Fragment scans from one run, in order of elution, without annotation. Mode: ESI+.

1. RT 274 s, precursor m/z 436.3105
strong (>30%): 149.0227 391.2812 394.2979 436.3073
medium (5-30%): 167.0334 279.1581 376.2885 392.2868 412.3094
weak (<5%): 411.3745

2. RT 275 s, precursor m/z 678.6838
strong (>30%): 338.3412 339.3443 340.3477 341.3506 678.6835
medium (5-30%): 322.3192 323.3214 341.0924
weak (<5%): 304.3071 305.3121

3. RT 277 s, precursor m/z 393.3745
strong (>30%): 149.0229 150.0263 151.0277
medium (5-30%): 109.1013 167.0334 168.0370 169.0388 280.1637 281.1647 393.3705

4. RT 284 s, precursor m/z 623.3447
strong (>30%): 510.1871 511.1898 567.2521
medium (5-30%): 223.0501 224.0545 280.1175 336.1807 454.1250 455.1280 566.2494

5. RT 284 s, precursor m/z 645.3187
strong (>30%): 511.1893 623.3147
medium (5-30%): 223.0511 224.0540 454.1265 455.1259 510.1888 566.2513 567.2498
weak (<5%): 280.1170

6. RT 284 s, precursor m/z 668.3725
strong (>30%): 623.3148 645.2982 668.3718
medium (5-30%): 567.2543 622.3111
weak (<5%): 510.1868 511.1888 627.3130

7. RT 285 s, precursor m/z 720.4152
strong (>30%): 623.3144 668.3718 720.4117
medium (5-30%): 100.1122 184.0725 621.3060 622.3141 645.3286
weak (<5%): 511.1923 567.2588

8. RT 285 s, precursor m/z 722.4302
strong (>30%): 621.3085 722.4260
medium (5-30%): 102.1284 509.1836
weak (<5%): 565.2465 720.4138

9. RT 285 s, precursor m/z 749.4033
strong (>30%): 621.3098 722.4223
medium (5-30%): 129.1021 509.1833 565.2452 749.4017

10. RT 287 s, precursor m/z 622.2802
strong (>30%): 509.1847 510.1884 566.2501
medium (5-30%): 223.0516 279.1143 335.1774 336.1805 453.1224 454.1262 565.2458

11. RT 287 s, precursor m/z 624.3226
strong (>30%): 510.1870 622.3103 624.3183
medium (5-30%): 223.0513 279.1149 453.1228 454.1255 509.1841 512.1920 568.2544

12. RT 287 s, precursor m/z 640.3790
strong (>30%): 623.3139
medium (5-30%): 455.1286 510.1884 511.1908 566.2505 567.2534 622.3129
weak (<5%): 454.1259

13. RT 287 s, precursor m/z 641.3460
strong (>30%): 624.3188
medium (5-30%): 455.1263 510.1871 511.1895 512.1925 567.2518 568.2555 623.3145 641.3450

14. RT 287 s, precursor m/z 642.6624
strong (>30%): 512.1920 624.3166 625.3202
medium (5-30%): 455.1281 456.1285 511.1900 513.1937 567.2535 568.2562 569.2595

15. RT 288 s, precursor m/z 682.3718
strong (>30%): 622.3123
medium (5-30%): 509.1831 510.1873 566.2500 621.3080

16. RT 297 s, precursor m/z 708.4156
strong (>30%): 708.4126
medium (5-30%): 88.1138 679.3607
weak (<5%): 88.0769

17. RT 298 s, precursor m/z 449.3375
strong (>30%): 59.0626 445.3634 449.3390
medium (5-30%): 391.2867 403.3634 413.2593 417.3736 427.3636 436.3350

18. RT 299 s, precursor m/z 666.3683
strong (>30%): 621.3093 643.2913 666.3666
medium (5-30%): 626.4137
weak (<5%): 509.1830 565.2476

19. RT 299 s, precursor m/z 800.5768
strong (>30%): 184.0730 780.5518 782.5643 798.5611 800.5741
medium (5-30%): 391.2828 687.5391

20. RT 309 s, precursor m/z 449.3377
strong (>30%): 59.0627 449.3372
medium (5-30%): 445.3662
weak (<5%): 436.3462

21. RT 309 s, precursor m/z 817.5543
strong (>30%): 514.4575 638.4484 688.3942 697.5230 817.5619
medium (5-30%): 184.0723 219.1734 576.2673 632.3297 744.4548

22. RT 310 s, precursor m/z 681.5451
strong (>30%): 681.5480
medium (5-30%): 498.4832 621.3122 622.4787
weak (<5%): 59.0624 236.2350 468.4771 492.4783 509.1801 565.2515

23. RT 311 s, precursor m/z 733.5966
strong (>30%): 184.0735 675.5439
medium (5-30%): 728.5234 733.5925

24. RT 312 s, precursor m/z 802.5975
strong (>30%): 784.5833 802.5925
medium (5-30%): 184.0733 773.5092

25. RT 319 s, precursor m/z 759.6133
strong (>30%): 701.5584
medium (5-30%): 184.0730 759.6105

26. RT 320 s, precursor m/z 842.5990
strong (>30%): 842.5880
medium (5-30%): 184.0725 219.1747 564.3411 817.5436
weak (<5%): 346.1748 632.3303 688.3939 782.5075 824.5811

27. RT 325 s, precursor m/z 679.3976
strong (>30%): 621.3451 679.3970
medium (5-30%): 59.0625 184.0731 340.3571
weak (<5%): 185.0763 415.1787

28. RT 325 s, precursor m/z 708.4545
strong (>30%): 704.5232 708.4481
medium (5-30%): 88.1127 184.0732 621.3455
weak (<5%): 525.5070 649.4972

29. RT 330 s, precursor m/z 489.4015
strong (>30%): 59.0619 489.4057
medium (5-30%): 353.1324 367.3735 411.4351
weak (<5%): 59.0795 165.0864 352.3550 366.3663 411.3566

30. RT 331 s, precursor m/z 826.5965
strong (>30%): 808.5828 826.5872
medium (5-30%): 184.0732 643.4678 728.5782 767.4594

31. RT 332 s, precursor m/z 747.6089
strong (>30%): 184.0733 689.5554 727.5732
medium (5-30%): 747.6042

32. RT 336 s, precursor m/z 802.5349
strong (>30%): 802.5422
medium (5-30%): 184.0736 219.1745 220.1777 619.4701 743.4648 780.5528
weak (<5%): 597.4899 785.5308

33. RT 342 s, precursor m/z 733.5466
strong (>30%): 184.0724 727.5699 733.5444
medium (5-30%): 185.0746

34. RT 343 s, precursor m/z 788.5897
strong (>30%): 730.5332 752.5176
medium (5-30%): 184.0723 569.4501 693.4426 788.5873
weak (<5%): 547.4718

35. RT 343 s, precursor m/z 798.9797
strong (>30%): 730.5338 752.5173
medium (5-30%): 184.0724 569.4500 693.4380 788.5197 788.5779
weak (<5%): 391.2808

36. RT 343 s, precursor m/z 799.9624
strong (>30%): 184.0729 730.5326 752.5211
medium (5-30%): 219.1717 391.2827 392.2923 742.5237 781.5629 788.5043 788.5850

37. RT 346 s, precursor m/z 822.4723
strong (>30%): 822.4821
medium (5-30%): 184.0734 780.5513
weak (<5%): 763.4852

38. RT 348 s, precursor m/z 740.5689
strong (>30%): 740.5693
medium (5-30%): 184.0728 429.3725 489.3930 557.4529 557.5066 599.4962 681.4986 703.5743 725.5549

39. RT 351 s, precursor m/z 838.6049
strong (>30%): 780.5535
medium (5-30%): 184.0729 838.6065

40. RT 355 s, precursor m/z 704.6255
strong (>30%): 184.0730 185.0754
medium (5-30%): 124.9997 184.9602 686.5665 702.3219

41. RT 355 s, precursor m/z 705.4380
strong (>30%): 184.0732 185.0761
medium (5-30%): 186.0775
weak (<5%): 687.5687

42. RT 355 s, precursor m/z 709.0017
strong (>30%): 184.0734 185.0771 705.5791
medium (5-30%): 186.0778

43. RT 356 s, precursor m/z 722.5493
strong (>30%): 502.4969 520.5097 705.5765 709.5883 722.5514
medium (5-30%): 184.0724 503.5023 526.5101 650.5067 682.4467

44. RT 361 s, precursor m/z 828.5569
strong (>30%): 828.5520
medium (5-30%): 645.4842 769.4764 785.5769
weak (<5%): 184.0733 185.0761 623.5053 810.5925

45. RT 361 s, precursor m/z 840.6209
strong (>30%): 782.5671
medium (5-30%): 184.0726 645.4819 828.5490 840.6161
weak (<5%): 769.4739

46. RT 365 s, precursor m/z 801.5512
strong (>30%): 219.1736 780.5507 801.5562
medium (5-30%): 184.0730 784.5223
weak (<5%): 502.3292 618.5208 742.5082

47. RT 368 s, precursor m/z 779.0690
strong (>30%): 764.5579
medium (5-30%): 184.0730 623.5021 751.5701

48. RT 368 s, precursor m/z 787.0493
strong (>30%): 764.5569 779.5462
medium (5-30%): 184.0727 623.5049 729.5858 732.5519 751.5801
weak (<5%): 779.5980

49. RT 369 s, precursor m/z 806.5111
strong (>30%): 184.0729
medium (5-30%): 125.0001 184.8635 184.9593 185.0650 185.1669 496.3394 803.9843

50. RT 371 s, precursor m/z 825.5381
strong (>30%): 770.5673
medium (5-30%): 184.0730 478.3294 550.3263 825.5500

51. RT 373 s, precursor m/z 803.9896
strong (>30%): 184.0731 621.4841 745.4747 782.5659 783.5707
medium (5-30%): 185.0762 599.5013 784.5733 790.5719
weak (<5%): 732.5543

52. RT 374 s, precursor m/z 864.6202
strong (>30%): 804.5507 806.5672
medium (5-30%): 184.0728 621.4839 745.4766 782.5658 783.5685 803.6005 807.5741 864.6231

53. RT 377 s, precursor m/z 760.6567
strong (>30%): 184.0734 185.0760
medium (5-30%): 186.0777 758.1409
weak (<5%): 124.9999 717.5909

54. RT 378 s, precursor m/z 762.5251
strong (>30%): 184.0731 185.0760 186.0774
medium (5-30%): 187.0798

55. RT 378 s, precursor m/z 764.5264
strong (>30%): 579.5325 623.5018 764.5240
medium (5-30%): 762.5782

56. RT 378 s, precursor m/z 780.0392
strong (>30%): 184.0726 579.5325 597.4842 623.5015 721.4764 758.5673 759.5698 764.5211
medium (5-30%): 575.4996 760.5723

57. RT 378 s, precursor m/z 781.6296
strong (>30%): 184.0730
medium (5-30%): 597.4835 598.4871 721.4725 722.4772 758.5663 759.5688

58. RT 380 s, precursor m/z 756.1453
strong (>30%): 184.0726
medium (5-30%): 185.0762

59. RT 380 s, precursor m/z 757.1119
strong (>30%): 184.0725
medium (5-30%): 185.0758

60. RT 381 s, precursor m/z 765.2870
strong (>30%): 579.5314 580.5349 624.5045
medium (5-30%): 623.5018 758.5653

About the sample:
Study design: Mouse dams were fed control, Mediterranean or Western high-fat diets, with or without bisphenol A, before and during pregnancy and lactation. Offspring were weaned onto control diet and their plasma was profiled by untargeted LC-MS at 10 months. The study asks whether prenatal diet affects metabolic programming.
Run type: pooled QC
Dataset: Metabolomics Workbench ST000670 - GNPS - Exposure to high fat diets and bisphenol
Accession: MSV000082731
